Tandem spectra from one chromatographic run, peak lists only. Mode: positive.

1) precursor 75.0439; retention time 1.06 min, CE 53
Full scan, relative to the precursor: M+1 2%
strong: 75.0443 | weak: 57.0470, 69.5045, 55.4475

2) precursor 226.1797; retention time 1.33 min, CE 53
strong: 127.0128, 118.0379, 91.9506, 105.9510, 55.0547, 85.9378

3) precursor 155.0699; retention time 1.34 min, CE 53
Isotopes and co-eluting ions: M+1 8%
strong: 155.0705, 86.0967, 68.9974, 81.0703, 79.0544, 72.0326

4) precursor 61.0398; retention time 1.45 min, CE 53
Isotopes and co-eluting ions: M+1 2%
strong: 61.0401 | weak: 51.6493, 55.2876

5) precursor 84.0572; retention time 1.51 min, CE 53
strong: 56.0500, 58.3896, 53.8001

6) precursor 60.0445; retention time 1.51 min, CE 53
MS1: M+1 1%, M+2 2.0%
strong: 60.0448, 60.0812 | weak: 60.2165

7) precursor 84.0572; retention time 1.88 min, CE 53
strong: 56.0499, 57.9128

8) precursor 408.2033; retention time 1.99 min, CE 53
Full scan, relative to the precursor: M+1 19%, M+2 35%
strong: 125.0158, 91.9522, 98.0603, 275.7251, 91.9472, 126.0926, 240.8560

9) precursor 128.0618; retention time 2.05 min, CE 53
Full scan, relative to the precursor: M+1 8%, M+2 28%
strong: 128.0625, 102.0466 | weak: 90.0421, 78.0466, 85.0765

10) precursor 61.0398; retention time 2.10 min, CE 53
strong: 61.0401

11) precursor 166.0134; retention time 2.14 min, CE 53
strong: 125.0156, 89.0388, 98.9999, 90.0467 | weak: 63.0233, 72.9842, 65.0390, 74.9998

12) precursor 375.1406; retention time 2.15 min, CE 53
strong: 125.0154, 91.9496, 126.0185, 306.9548, 121.8850, 100.0220, 70.9202

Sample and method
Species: Rattus norvegicus
Mass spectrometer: Thermo Q Exactive Orbitrap
Dose: 15 mg/kg/day
Material: serum
Treatment: fluoxetine
Time: 3 weeks treatment
Health: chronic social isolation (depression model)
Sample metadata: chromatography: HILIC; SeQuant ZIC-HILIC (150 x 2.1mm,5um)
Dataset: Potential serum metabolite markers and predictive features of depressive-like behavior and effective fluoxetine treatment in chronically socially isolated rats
